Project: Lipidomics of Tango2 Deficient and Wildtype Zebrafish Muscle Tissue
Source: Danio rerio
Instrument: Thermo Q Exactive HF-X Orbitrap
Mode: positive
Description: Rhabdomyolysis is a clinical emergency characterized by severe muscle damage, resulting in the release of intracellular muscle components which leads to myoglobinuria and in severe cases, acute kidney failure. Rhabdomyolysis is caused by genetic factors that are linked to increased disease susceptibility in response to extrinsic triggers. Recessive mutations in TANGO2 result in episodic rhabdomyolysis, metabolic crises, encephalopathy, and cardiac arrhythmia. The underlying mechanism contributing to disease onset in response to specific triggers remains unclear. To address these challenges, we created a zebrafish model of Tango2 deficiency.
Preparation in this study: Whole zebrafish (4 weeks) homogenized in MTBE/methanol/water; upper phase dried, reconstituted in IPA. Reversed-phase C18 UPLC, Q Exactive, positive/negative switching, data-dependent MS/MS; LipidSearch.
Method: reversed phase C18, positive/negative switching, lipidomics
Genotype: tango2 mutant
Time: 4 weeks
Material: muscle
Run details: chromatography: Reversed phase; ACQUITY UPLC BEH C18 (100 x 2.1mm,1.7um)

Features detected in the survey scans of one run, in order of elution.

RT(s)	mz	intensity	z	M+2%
90	319.2261	6.1e5	-	-
90	365.2313	6.0e5	-	-
90	351.2530	5.8e5	-	-
90	337.2362	5.8e5	-	-
90	361.2732	5.6e5	-	-
90	423.2731	5.2e5	-	-
90	281.2113	4.8e5	-	-
92	363.3301	1.9e6	-	-
92	533.3351	1.4e6	-	-
92	868.5182	1.3e6	1	-
92	538.3390	7.1e5	-	-
92	393.2621	7.1e5	-	-
92	363.2515	6.0e5	-	-
92	435.2728	5.2e5	-	-
92	221.1902	4.8e5	-	-
93	295.2269	1.1e6	-	-
93	335.2201	8.5e5	-	-
93	447.1700	6.7e5	-	-
93	395.1259	6.4e5	-	-
93	251.2007	5.1e5	-	-
93	523.3246	4.6e5	-	-
96	449.2883	6.0e5	-	-
98	270.3157	9.2e6	1	-
99	379.1520	1.5e6	-	-
99	359.3270	1.0e6	-	-
99	209.1539	9.1e5	-	-
99	391.2836	6.7e5	-	-
99	451.3043	5.3e5	-	-
99	501.2865	5.1e5	-	-
99	375.2893	5.0e5	-	-
99	297.2427	4.9e5	-	-
101	409.1757	3.1e6	1	-
101	328.0816	6.5e5	-	-
101	537.2468	6.1e5	-	-
101	319.2634	5.6e5	-	-
101	231.0783	5.1e5	-	-
101	435.3089	4.8e5	-	-
102	567.3664	1.6e6	1	-
102	214.2532	8.0e5	-	-
102	559.1737	7.0e5	-	-
104	850.5439	4.1e6	1	15
104	279.2321	1.4e6	-	-
104	425.7751	1.0e6	2	-
105	327.0782	3.1e6	-	-
105	343.2957	2.9e6	1	-
105	447.2065	1.4e6	-	-
105	363.2890	5.4e5	-	-
106	230.2481	4.2e6	1	-
106	408.3084	6.1e5	-	-
108	350.3055	1.3e6	1	-
108	212.2375	1.3e6	-	-
108	543.1997	1.0e6	1	-
108	449.1488	8.0e5	-	-
108	403.3209	6.9e5	-	-
108	523.2673	5.5e5	-	-
108	980.5962	5.3e5	1	-
108	443.3825	5.2e5	-	-
108	483.2746	4.9e5	-	-
109	385.3179	5.7e6	1	5
109	516.3101	4.1e6	1	-
109	437.3742	1.8e6	1	-
109	459.3564	8.2e5	-	-
109	331.2633	8.0e5	-	-
109	221.1175	7.6e5	-	-
109	539.2411	5.8e5	-	-
109	423.3102	5.0e5	-	-
109	420.3475	4.7e5	-	-
111	555.2362	2.4e6	1	-
111	517.2803	2.1e6	1	-
111	534.3075	9.4e5	-	-
111	366.3006	8.9e5	-	-
111	892.5420	7.8e5	1	-
111	936.5696	7.7e5	1	-
111	406.2927	7.2e5	-	-
111	493.2217	6.9e5	-	-
112	505.2228	2.9e6	1	-
112	522.2521	1.2e6	-	-
112	351.2898	9.9e5	1	-
112	848.5164	7.8e5	1	-
112	456.3263	6.1e5	-	-
112	393.0866	6.0e5	-	-
114	333.2790	1.8e6	1	-
114	307.2633	6.3e5	-	-
114	804.4896	5.7e5	1	-
114	384.3116	5.6e5	-	-
115	633.3514	1.1e6	1	40
115	503.2323	7.0e5	-	-
115	760.4625	5.5e5	-	-
115	716.4371	4.8e5	-	-
117	371.1984	2.7e6	1	-
117	454.3300	1.6e6	1	-
117	349.2738	1.5e6	-	-
117	315.1355	1.2e6	-	-
117	617.3570	7.1e5	-	-
117	337.2738	7.0e5	-	-
117	388.2823	5.6e5	-	-
117	527.2049	4.8e5	-	-
117	377.3051	4.8e5	-	-
118	499.2695	4.7e6	1	-
118	539.2623	3.0e6	1	-
